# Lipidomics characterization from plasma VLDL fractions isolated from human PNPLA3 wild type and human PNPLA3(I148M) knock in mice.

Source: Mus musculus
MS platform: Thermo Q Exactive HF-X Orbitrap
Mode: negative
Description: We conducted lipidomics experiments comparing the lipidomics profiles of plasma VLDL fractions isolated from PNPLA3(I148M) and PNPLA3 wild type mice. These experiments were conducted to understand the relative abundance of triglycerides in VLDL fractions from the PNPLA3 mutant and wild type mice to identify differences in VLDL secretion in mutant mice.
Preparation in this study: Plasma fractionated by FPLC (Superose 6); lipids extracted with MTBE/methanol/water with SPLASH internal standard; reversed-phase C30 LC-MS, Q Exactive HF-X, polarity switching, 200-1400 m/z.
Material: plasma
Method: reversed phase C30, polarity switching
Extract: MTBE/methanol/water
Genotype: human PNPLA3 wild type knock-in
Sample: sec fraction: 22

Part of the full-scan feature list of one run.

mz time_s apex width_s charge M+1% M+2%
763.6054 1428 9.5e4 6 - - -
510.8821 1428 9.0e4 6 - - -
285.9676 1428 9.0e4 9 - - -
557.5031 1429 1.7e5 13 - - -
215.1282 1429 8.8e4 13 - - -
401.9256 1429 8.3e4 8 - - -
607.6049 1430 1.1e5 26 - - -
383.3534 1430 1.0e5 16 - - -
378.9190 1430 8.8e4 10 - - -
402.9848 1430 8.7e4 7 - - -
727.6488 1430 7.6e4 8 - - -
504.8763 1430 6.2e4 11 - - -
314.1090 1431 1.3e5 42 - - -
838.9494 1431 1.1e5 5 - - -
429.3573 1431 1.1e5 40 - - -
247.7947 1431 8.7e4 34 - - -
239.1291 1431 6.8e4 4 - - -
278.1110 1432 1.2e5 51 - - -
570.8905 1432 1.0e5 9 - - -
315.1036 1432 9.4e4 14 - - -
271.2290 1432 7.9e4 5 - - -
570.5174 1433 1.8e5 9 - - -
586.8380 1433 1.5e5 86 - - -
456.8981 1433 1.2e5 74 - - -
315.0820 1433 1.2e5 43 - - -
244.1067 1433 1.1e5 48 - - -
725.6927 1433 1.1e5 27 - - -
375.1643 1433 1.0e5 12 - - -
237.0878 1433 9.6e4 15 - - -
250.1602 1433 9.5e4 26 - - -
497.4207 1433 8.1e4 8 - - -
385.1349 1433 8.0e4 8 - - -
231.0487 1433 7.3e4 8 - - -
765.7342 1434 1.4e5 8 - - -
426.9512 1434 1.2e5 66 - - -
556.8711 1434 1.2e5 25 - - -
524.5133 1434 1.1e5 9 - - -
204.9701 1434 1.0e5 34 - - -
230.0415 1434 1.0e5 74 - - -
367.9071 1434 9.8e4 26 - - -
460.8927 1434 9.4e4 13 - - -
304.1268 1434 8.9e4 10 - - -
243.0604 1434 8.5e4 11 - - -
394.9765 1434 8.4e4 9 - - -
444.9735 1434 7.7e4 5 - - -
697.6611 1435 1.3e5 67 - - -
213.0991 1435 1.1e5 4 - - -
492.8564 1435 1.0e5 20 - - -
852.9662 1435 9.0e4 4 - - -
315.1425 1435 8.6e4 25 - - -
227.1152 1435 7.3e4 10 - - -
440.4196 1435 1.2e5 14 - - -
584.8408 1435 1.1e5 16 - - -
552.5451 1435 8.3e4 4 - - -
920.9082 1435 8.2e4 10 - - -
208.0495 1435 5.6e4 5 - - -
262.0751 1437 1.3e5 9 - - -
710.6494 1437 1.1e5 30 - - -
225.8970 1437 9.6e4 13 - - -
201.1130 1437 8.7e4 31 - - -
578.8699 1439 1.2e5 13 - - -
594.9641 1439 9.6e4 9 - - -
548.8832 1439 8.3e4 7 - - -
553.5030 1440 1.3e5 34 - - -
250.9806 1440 1.0e5 18 - - -
300.9762 1441 1.2e5 32 - - -
508.8941 1441 1.1e5 39 - - -
588.8356 1441 1.1e5 20 - - -
470.9132 1441 7.6e4 10 - - -
836.8160 1442 1.7e5 22 - - -
303.9141 1442 1.6e5 25 - - -
250.9645 1442 1.4e5 7 - - -
572.8234 1442 1.2e5 5 - - -
264.9345 1442 1.1e5 57 - - -
669.6296 1442 1.5e5 10 - - -
313.0466 1442 1.3e5 63 - - -
427.1566 1442 1.1e5 12 - - -
709.6751 1442 1.1e5 24 - - -
510.4979 1442 9.8e4 8 - - -
204.9702 1442 8.4e4 4 - - -
224.9666 1443 2.0e5 65 - - -
276.1036 1443 9.3e4 7 - - -
854.9620 1443 8.0e4 5 - - -
793.7646 1444 1.2e5 20 - - -
663.6680 1444 1.0e5 9 - - -
294.9530 1444 7.6e4 13 - - -
292.0901 1445 1.1e5 15 - - -
331.1129 1445 1.0e5 18 - - -
793.6304 1446 1.3e5 99 - - -
384.0838 1446 1.3e5 45 - - -
501.4416 1446 1.1e5 24 - - -
485.1621 1446 9.3e4 7 - - -
458.3924 1447 1.1e5 14 - - -
838.9492 1447 1.0e5 9 - - -
538.5300 1447 8.5e4 15 - - -
426.4038 1447 7.3e4 7 - - -
224.9639 1448 1.2e5 11 - - -
736.5859 1449 1.1e5 29 - - -
342.0534 1449 7.3e4 6 - - -
458.8951 1449 1.2e5 81 - - -
705.7141 1449 1.1e5 11 - - -
506.8725 1449 1.0e5 18 - - -
727.6007 1449 9.5e4 29 - - -
572.8882 1449 8.5e4 7 - - -
378.9189 1449 8.3e4 8 - - -
497.4400 1450 1.3e5 7 - - -
763.7554 1450 1.2e5 7 - - -
669.6298 1450 1.1e5 38 - - -
682.6435 1450 1.0e5 27 - - -
892.8785 1451 1.4e5 86 - - -
919.9060 1451 1.3e5 45 - - -
333.9385 1451 9.9e4 38 - - -
248.8266 1451 8.1e4 6 - - -
462.3235 1452 6.2e4 5 - - -
229.1082 1452 6.1e4 10 - - -
504.8797 1452 5.6e4 7 - - -
691.6989 1453 1.1e5 11 - - -
315.1426 1453 8.0e4 7 - - -
426.9853 1454 1.1e5 11 - - -
444.9730 1454 8.7e4 11 - - -
510.8820 1454 8.0e4 6 - - -
241.0946 1456 1.7e5 12 - - -
735.7251 1456 1.0e5 5 - - -
1011.8724 1456 9.7e4 10 - - -
457.1665 1456 9.0e4 8 - - -
301.5253 1456 7.8e4 24 - - -
482.4667 1456 1.4e5 44 - - -
262.1237 1456 1.0e5 11 - - -
635.6361 1456 1.0e5 20 - - -
253.0891 1456 9.3e4 15 - - -
239.1294 1456 8.4e4 16 - - -
227.1151 1456 8.0e4 17 - - -
738.7060 1456 7.1e4 9 - - -
595.5685 1457 1.5e5 59 - - -
212.9107 1457 1.4e5 11 - - -
249.1185 1457 1.2e5 115 - - -
426.9513 1457 1.1e5 12 - - -
522.9106 1457 1.1e5 18 - - -
361.1486 1457 1.0e5 11 - - -
246.9775 1457 9.0e4 10 - - -
258.1213 1457 8.6e4 10 - - -
344.0911 1458 1.3e5 47 - - -
538.5294 1458 7.6e4 10 - - -
248.8292 1459 1.1e5 31 - - -
838.9490 1459 9.9e4 7 - - -
208.0726 1459 9.2e4 7 - - -
494.8530 1459 8.8e4 8 - - -
241.1444 1459 7.9e4 7 - - -
821.7978 1459 7.8e4 10 - - -
484.4464 1459 7.4e4 6 - - -
719.5875 1460 1.0e5 8 - - -
663.6669 1460 9.6e4 9 - - -
249.0232 1460 9.4e4 17 - - -
267.0105 1460 7.0e4 10 - - -
229.9159 1461 1.3e5 9 - - -
300.9759 1461 1.1e5 9 - - -
315.1428 1461 9.9e4 6 - - -
510.4976 1461 9.3e4 11 - - -
224.9652 1462 1.9e5 15 - - -
753.7245 1462 1.0e5 24 - - -
286.1164 1462 9.1e4 17 - - -
237.0878 1462 8.4e4 10 - - -
765.7343 1463 1.4e5 27 - - -
440.4197 1463 1.3e5 36 - - -
707.6934 1463 8.5e4 19 - - -
1029.8743 1463 6.8e4 5 - - -
501.4411 1463 6.8e4 6 - - -
947.9382 1463 8.3e4 9 - - -
497.4590 1463 7.6e4 10 - - -
621.6201 1464 1.1e5 11 - - -
383.3536 1464 1.0e5 28 - - -
472.9363 1465 1.3e5 93 - - -
548.8827 1465 1.3e5 9 - - -
497.4403 1465 1.0e5 16 - - -
236.9299 1466 1.4e5 22 - - -
399.1499 1466 1.1e5 10 - - -
317.9656 1466 9.6e4 13 - - -
248.7313 1467 1.5e5 8 - - -
460.8925 1467 7.8e4 10 - - -
570.8898 1467 6.9e4 9 - - -
371.9018 1468 1.3e5 67 - - -
273.1208 1468 1.2e5 44 - - -
248.8299 1468 1.1e5 4 - - -
649.6512 1468 9.3e4 4 - - -
231.0487 1469 1.0e5 20 - - -
525.4519 1469 9.8e4 11 - - -
472.4079 1469 7.7e4 6 - - -
327.0934 1469 6.8e4 8 - - -
556.8707 1470 1.2e5 14 - - -
492.8566 1470 1.3e5 10 - - -
793.7643 1470 1.2e5 13 - - -
506.8726 1470 9.9e4 23 - - -
457.1672 1470 9.4e4 10 - - -
713.6213 1471 1.7e5 48 - - -
514.9217 1471 1.4e5 107 - - -
607.6044 1471 1.1e5 17 - - -
427.1567 1471 1.1e5 17 - - -
243.0604 1472 1.3e5 36 - - -
294.9533 1472 9.6e4 14 - - -
378.9186 1472 5.6e4 13 - - -
394.9763 1473 1.4e5 17 - - -
838.9477 1473 9.7e4 12 - - -
709.6752 1474 1.2e5 10 - - -
221.1543 1474 1.1e5 45 - - -
341.1583 1474 8.4e4 7 - - -
429.1353 1474 8.3e4 8 - - -
224.9633 1475 1.6e5 10 - - -
375.1642 1475 9.3e4 10 - - -
401.9254 1475 8.3e4 7 - - -
212.9876 1475 7.6e4 7 - - -
738.7069 1476 9.5e4 10 - - -
808.7843 1477 2.1e5 111 - - -
250.1598 1477 9.8e4 12 - - -
262.1239 1477 9.5e4 13 - - -
710.6488 1477 8.1e4 11 - - -
864.8466 1477 1.8e5 61 - - -
458.8949 1477 1.2e5 31 - - -
246.9776 1477 1.2e5 16 - - -
250.9645 1477 1.1e5 38 - - -
384.9486 1477 1.1e5 63 - - -
497.4209 1477 9.0e4 10 - - -
719.5864 1477 8.9e4 10 - - -
468.4512 1478 1.3e5 43 - - -
426.9512 1478 1.2e5 22 - - -
384.0838 1478 1.1e5 50 - - -
331.1131 1478 1.1e5 10 - - -
553.5030 1478 1.1e5 12 - - -
444.9739 1479 9.2e4 17 - - -
510.4977 1479 8.9e4 15 - - -
530.9347 1479 8.7e4 8 - - -
621.6198 1479 7.8e4 5 - - -
215.1282 1479 6.2e4 6 - - -
262.9897 1480 9.9e4 6 - - -
266.9105 1480 7.0e4 5 - - -
521.9148 1481 1.2e5 38 - - -
247.7950 1481 9.4e4 11 - - -
208.0494 1481 7.4e4 6 - - -
310.9312 1482 1.4e5 28 - - -
300.9762 1483 1.3e5 8 - - -
292.0905 1483 1.3e5 17 - - -
472.4074 1483 1.1e5 6 - - -
307.1093 1483 9.2e4 11 - - -
426.4043 1483 9.1e4 14 - - -
458.3923 1483 8.7e4 14 - - -
744.5991 1483 8.1e4 12 - - -
727.6009 1483 8.5e4 7 - - -
317.9656 1484 9.2e4 19 - - -
371.1691 1484 8.7e4 8 - - -
227.1151 1484 8.1e4 19 - - -
265.1478 1484 7.7e4 10 - - -
362.8761 1484 7.3e4 8 - - -
257.1254 1485 1.4e5 33 - - -
442.8947 1485 1.3e5 4 - - -
635.6363 1485 1.0e5 23 - - -
229.9160 1485 9.9e4 17 - - -
496.4827 1485 9.7e4 10 - - -
248.8266 1485 9.6e4 38 - - -
920.9087 1485 8.8e4 9 - - -
443.3733 1485 8.6e4 4 - - -
224.9672 1486 2.0e5 40 - - -
383.3537 1486 1.3e5 35 - - -
709.6750 1486 1.1e5 16 - - -
244.1067 1486 1.1e5 66 - - -
250.9806 1486 9.5e4 12 - - -
735.7247 1486 7.7e4 4 - - -
510.8823 1487 1.4e5 36 - - -
651.6310 1487 1.1e5 21 - - -
430.9740 1487 8.9e4 6 - - -
852.9650 1488 1.5e5 64 - - -
262.0753 1488 1.0e5 19 - - -
245.9891 1488 1.0e5 4 - - -
584.8409 1488 9.7e4 12 - - -
798.6072 1489 2.1e5 9 - - -
565.5574 1489 1.4e5 29 - - -
278.1111 1489 1.3e5 31 - - -
501.4414 1489 1.1e5 12 - - -
482.4668 1490 1.5e5 35 - - -
375.1642 1490 1.1e5 14 - - -
427.1566 1490 9.7e4 18 - - -
294.1796 1490 1.4e5 34 - - -
246.1213 1491 1.2e5 17 - - -
736.5867 1492 9.7e4 16 - - -
229.9376 1492 8.6e4 7 - - -
474.9081 1492 7.9e4 4 - - -
510.4981 1492 7.2e4 6 - - -
386.1300 1493 1.2e5 6 - - -
204.9700 1493 8.3e4 28 - - -
255.1099 1493 7.6e4 5 - - -
514.4547 1494 2.2e5 107 - - -
484.9552 1494 1.7e5 43 - - -
669.6294 1494 1.3e5 15 - - -
594.9639 1494 1.1e5 12 - - -
248.8296 1494 1.1e5 29 - - -
607.6037 1494 9.8e4 5 - - -
444.9739 1494 8.9e4 11 - - -
286.1164 1495 1.3e5 15 - - -
249.1180 1495 1.0e5 37 - - -
276.1036 1495 8.6e4 11 - - -
426.9854 1496 1.3e5 23 - - -
613.5665 1497 1.6e5 74 - - -
429.3574 1497 1.1e5 28 - - -
245.9891 1497 1.0e5 10 - - -
345.9829 1497 9.0e4 6 - - -
606.8499 1497 7.0e4 5 - - -
269.1401 1497 1.3e5 17 - - -
919.9058 1497 1.3e5 29 - - -
313.0467 1497 1.3e5 17 - - -
486.9520 1497 1.0e5 32 - - -
494.9709 1498 1.3e5 42 - - -
237.0879 1498 1.1e5 9 - - -
556.8715 1498 1.1e5 25 - - -
504.8783 1498 1.0e5 19 - - -
257.1256 1499 1.1e5 10 - - -
331.1129 1499 1.1e5 8 - - -
426.4040 1499 7.7e4 10 - - -
626.5807 1500 1.3e5 22 - - -
682.6435 1500 1.2e5 8 - - -
497.4403 1500 1.0e5 20 - - -
544.9673 1500 9.9e4 26 - - -
333.9385 1500 6.8e4 7 - - -
458.8949 1501 1.2e5 24 - - -
510.4977 1501 1.0e5 6 - - -
300.9761 1501 9.4e4 13 - - -
301.5259 1501 9.4e4 30 - - -
248.7308 1502 1.2e5 15 - - -
588.8356 1502 1.2e5 36 - - -
725.6940 1502 1.0e5 7 - - -
202.9180 1502 7.3e4 13 - - -
372.1274 1502 7.0e4 4 - - -
891.8749 1503 2.1e5 52 - - -
249.1497 1503 1.3e5 57 - - -
508.8937 1503 1.1e5 15 - - -
208.0724 1503 9.9e4 11 - - -
231.0485 1503 7.9e4 29 - - -
496.4829 1504 1.3e5 19 - - -
472.9362 1504 1.2e5 24 - - -
358.0870 1504 1.2e5 22 - - -
595.5682 1504 1.1e5 14 - - -
709.6747 1504 1.0e5 5 - - -
273.1207 1505 1.6e5 32 - - -
232.9319 1505 1.6e5 46 - - -
294.9533 1505 1.2e5 32 - - -
221.1545 1505 1.0e5 10 - - -
318.0857 1505 7.9e4 16 - - -
315.1035 1506 9.9e4 23 - - -
484.4460 1506 9.6e4 6 - - -
570.8903 1506 8.9e4 15 - - -
538.5290 1506 8.9e4 5 - - -
297.0822 1506 7.1e4 5 - - -
507.2078 1507 2.1e5 35 - - -
224.9634 1507 2.0e5 33 - - -
378.9191 1507 9.6e4 12 - - -
213.0992 1507 7.9e4 8 - - -
654.6117 1508 1.4e5 57 - - -
458.3924 1508 1.1e5 24 - - -
572.8878 1508 9.9e4 17 - - -
444.9740 1508 9.0e4 7 - - -
492.8568 1509 1.5e5 16 - - -
426.9512 1509 1.1e5 24 - - -
250.9645 1509 1.0e5 13 - - -
225.8971 1509 7.3e4 16 - - -
212.9877 1509 7.3e4 5 - - -
344.0910 1510 1.2e5 17 - - -
594.9642 1510 8.6e4 15 - - -
470.9141 1510 8.0e4 11 - - -
697.6615 1511 1.1e5 22 - - -
399.1502 1511 9.9e4 15 - - -
245.9892 1511 9.4e4 16 - - -
329.0718 1511 7.9e4 10 - - -
426.4040 1511 7.4e4 9 - - -
400.1091 1511 6.6e4 9 - - -
287.0697 1511 1.7e5 45 - - -
798.6077 1511 1.4e5 21 - - -
421.9431 1511 1.2e5 7 - - -
651.6317 1511 1.1e5 10 - - -
333.9386 1511 1.0e5 6 - - -
838.9494 1511 1.0e5 15 - - -
669.6298 1511 8.4e4 9 - - -
265.1476 1511 8.3e4 9 - - -
719.5878 1511 7.2e4 11 - - -
497.4594 1511 7.0e4 6 - - -
892.8792 1512 1.2e5 8 - - -
248.8296 1512 1.2e5 13 - - -
840.9472 1512 8.6e4 7 - - -
230.0415 1513 1.0e5 18 - - -
753.7235 1513 9.6e4 9 - - -
383.3535 1513 8.5e4 5 - - -
412.3879 1513 8.4e4 6 - - -
361.1483 1513 6.1e4 7 - - -
262.0752 1514 1.1e5 24 - - -
623.5998 1514 1.1e5 27 - - -
736.5868 1514 8.4e4 5 - - -
620.8650 1514 8.1e4 9 - - -
300.0817 1515 1.3e5 40 - - -
456.8983 1515 1.0e5 12 - - -
472.4075 1515 9.5e4 12 - - -
394.9764 1515 9.4e4 25 - - -
243.0603 1516 1.3e5 33 - - -
315.0820 1516 1.1e5 17 - - -
626.5812 1516 1.0e5 5 - - -
